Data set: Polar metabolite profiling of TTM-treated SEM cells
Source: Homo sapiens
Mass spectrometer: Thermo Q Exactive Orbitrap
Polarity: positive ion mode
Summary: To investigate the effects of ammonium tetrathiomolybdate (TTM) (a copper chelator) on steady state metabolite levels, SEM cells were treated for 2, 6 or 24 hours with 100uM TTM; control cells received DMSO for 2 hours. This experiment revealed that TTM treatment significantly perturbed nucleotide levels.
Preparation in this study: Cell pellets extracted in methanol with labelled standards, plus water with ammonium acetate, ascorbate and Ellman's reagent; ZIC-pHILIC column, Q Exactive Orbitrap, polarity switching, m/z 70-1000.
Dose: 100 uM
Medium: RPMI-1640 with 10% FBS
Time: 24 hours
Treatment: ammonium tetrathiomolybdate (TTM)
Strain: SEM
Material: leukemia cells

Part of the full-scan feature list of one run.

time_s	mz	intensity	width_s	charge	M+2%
416	117.139	1.2e5	7	-	-
417	247.101	3.4e5	20	-	-
417	173.067	1.7e5	14	-	-
417	156.102	1.7e5	24	-	-
417	315.093	1.3e5	9	-	-
417	247.167	1.3e5	17	-	-
417	394.354	1.1e5	17	-	-
417	166.072	1.1e5	8	-	-
418	336.177	3.2e5	14	-	-
418	152.057	2.6e5	15	-	-
418	220.130	2.5e5	8	-	-
418	284.099	2.0e5	18	-	-
418	260.054	1.6e5	16	-	-
418	306.082	1.4e5	10	-	-
418	180.087	1.3e5	13	-	-
418	130.087	1.1e5	14	-	-
419	272.145	1.5e5	8	-	-
421	271.141	3.6e5	13	-	-
421	230.086	3.0e5	14	-	-
422	116.066	6.5e5	7	-	-
422	137.035	5.0e5	16	-	-
422	109.040	4.5e5	32	-	-
422	142.087	9.5e4	10	-	-
423	161.056	1.3e5	8	-	-
424	327.159	3.2e5	17	-	-
424	155.011	1.7e5	9	-	-
424	147.077	1.3e5	6	-	-
425	390.141	1.4e5	13	-	-
425	203.075	1.3e5	13	-	-
426	121.081	8.3e5	16	-	-
426	164.067	1.6e5	29	-	-
426	416.120	1.2e5	8	-	-
426	332.146	1.1e5	6	-	-
428	158.093	5.2e5	24	-	-
428	117.068	4.3e5	16	-	-
428	237.170	2.2e5	143	-	-
428	194.049	1.9e5	35	-	-
428	157.098	1.8e5	18	-	-
428	445.384	1.1e5	9	-	-
429	269.114	9.2e5	30	1	-
429	75.076	8.5e5	17	-	-
429	116.068	7.6e5	13	-	-
429	241.155	7.2e5	18	-	-
429	210.197	4.5e5	135	-	-
429	157.134	2.7e5	82	-	-
429	122.081	1.7e5	8	-	-
429	203.140	1.6e5	13	-	-
429	174.054	1.5e5	12	-	-
429	226.119	1.3e5	13	-	-
429	198.150	1.3e5	36	-	-
429	406.136	1.2e5	8	-	-
429	106.087	1.1e5	10	-	-
429	375.141	1.1e5	17	-	-
429	468.391	1.0e5	9	-	-
430	121.088	1.7e5	13	-	-
430	317.135	1.3e5	15	-	-
430	446.982	1.1e5	7	-	-
431	178.160	4.0e5	183	-	-
431	294.133	3.7e5	14	-	-
431	123.041	2.1e5	25	-	-
431	402.127	1.6e5	9	-	-
431	162.009	1.6e5	30	-	-
431	155.107	1.2e5	23	-	-
431	122.060	1.1e5	18	-	-
432	274.275	1.0e5	12	-	-
433	786.166	2.2e5	16	-	-
433	189.124	1.6e5	7	-	-
434	261.072	2.1e5	29	-	-
434	196.072	1.6e5	16	-	-
434	449.339	1.4e5	39	-	-
434	170.082	1.1e5	10	-	-
436	473.266	2.5e5	169	-	-
436	441.166	1.5e5	8	-	-
436	320.135	1.5e5	31	-	-
437	211.108	1.2e5	10	-	-
437	150.998	1.2e5	7	-	-
438	160.097	1.6e5	24	-	-
438	115.087	1.2e5	28	-	-
439	113.035	6.4e5	17	-	-
439	202.083	4.4e5	15	-	-
439	211.072	3.7e5	79	-	-
439	348.141	2.4e5	45	-	-
439	181.061	1.9e5	46	-	-
439	96.045	1.9e5	33	-	-
439	371.110	1.8e5	15	-	-
439	406.135	1.7e5	16	-	-
439	244.191	1.5e5	15	-	-
439	207.077	1.2e5	8	-	-
440	254.033	8.7e5	12	-	-
440	341.099	5.7e5	17	-	-
440	344.135	3.3e5	18	-	-
440	274.112	2.2e5	15	-	-
440	227.056	1.9e5	27	-	-
440	354.977	1.7e5	13	-	-
440	575.131	1.7e5	10	-	-
440	215.075	1.6e5	7	-	-
440	358.125	1.4e5	8	-	-
441	130.159	8.3e5	147	-	-
441	130.068	7.2e5	15	-	-
441	182.166	7.1e5	168	-	-
441	238.073	6.4e5	15	-	-
441	127.076	5.9e5	14	-	-
441	258.989	4.9e5	13	-	-
441	123.044	4.8e5	16	-	-
441	279.100	4.7e5	18	-	-
441	243.029	4.3e5	20	-	-
441	163.006	4.2e5	16	-	-
441	156.075	4.0e5	14	-	-
441	276.999	3.6e5	9	-	-
441	229.155	3.5e5	17	-	-
441	191.106	3.1e5	6	-	-
441	147.044	3.0e5	14	-	-
441	336.157	3.0e5	22	-	-
441	313.070	2.4e5	10	-	-
441	258.081	2.3e5	14	-	-
441	75.100	2.2e5	77	-	-
441	205.119	2.0e5	23	-	-
441	118.065	1.9e5	22	-	-
441	209.012	1.7e5	6	-	-
441	391.012	1.7e5	7	-	-
441	448.365	1.7e5	70	-	-
441	388.125	1.6e5	18	-	-
441	281.077	1.5e5	12	-	-
441	310.093	1.4e5	12	-	-
441	178.050	1.3e5	10	-	-
441	265.011	1.2e5	10	-	-
443	305.088	4.0e5	30	-	-
443	119.049	2.4e5	16	-	-
443	285.120	2.3e5	22	-	-
443	459.140	1.9e5	7	-	-
443	347.097	1.9e5	32	-	-
443	438.126	1.5e5	14	-	-
444	415.136	3.8e5	39	-	-
444	255.017	2.2e5	8	-	-
444	233.066	2.0e5	66	-	-
444	116.144	1.7e5	43	-	-
444	275.077	1.5e5	24	-	-
444	237.077	1.3e5	8	-	-
445	313.144	1.6e5	51	-	-
447	275.136	2.3e5	18	-	-
447	194.057	2.3e5	30	-	-
447	434.130	2.0e5	25	-	-
447	299.124	1.6e5	17	-	-
447	402.104	1.6e5	23	-	-
447	330.130	1.6e5	8	-	-
447	408.114	1.5e5	12	-	-
447	295.093	1.4e5	10	-	-
448	276.072	6.9e5	18	-	-
448	174.040	5.8e5	33	-	-
448	197.093	5.1e5	16	-	-
448	190.085	5.0e5	12	-	-
448	124.063	4.5e5	15	-	-
448	413.141	3.6e5	16	-	-
448	158.082	3.6e5	35	-	-
448	352.136	3.1e5	14	-	-
448	209.093	3.1e5	20	-	-
448	303.100	2.1e5	7	-	-
448	416.120	2.0e5	20	-	-
448	270.061	2.0e5	28	-	-
448	328.115	1.9e5	13	-	-
448	217.071	1.8e5	17	-	-
448	151.050	1.7e5	23	-	-
448	87.092	1.7e5	92	-	-
448	340.104	1.6e5	15	-	-
448	335.146	1.6e5	30	-	-
448	373.075	1.6e5	25	-	-
448	251.067	1.5e5	13	-	-
449	208.046	4.1e5	35	-	-
449	409.146	2.5e5	21	-	-
449	200.067	2.2e5	14	-	-
449	194.049	1.3e5	8	-	-
451	329.135	2.3e5	23	-	-
451	533.984	1.6e5	12	-	-
452	304.114	1.7e5	21	-	-
452	482.407	1.6e5	8	-	-
453	148.061	6.9e5	32	-	-
453	122.082	2.6e5	16	-	-
454	177.087	4.1e5	30	-	-
454	354.140	2.4e5	35	-	-
454	224.103	1.9e5	15	-	-
454	121.081	1.7e5	14	-	-
455	160.134	2.7e5	10	-	-
455	203.123	1.7e5	12	-	-
456	170.093	5.5e5	108	-	-
456	117.114	3.0e5	28	-	-
456	327.131	2.1e5	15	-	-
456	389.120	1.8e5	35	-	-
456	193.061	1.8e5	17	-	-
456	401.120	1.6e5	13	-	-
458	339.140	5.4e5	24	-	-
458	194.067	5.1e5	18	-	-
458	236.015	5.1e5	26	-	-
458	308.157	3.9e5	26	-	-
458	403.086	3.1e5	24	-	-
458	191.165	2.1e5	96	-	-
458	284.197	1.9e5	12	-	-
458	294.055	1.8e5	45	-	-
458	240.051	1.8e5	24	-	-
458	277.112	1.6e5	18	-	-
458	241.119	1.5e5	7	-	-
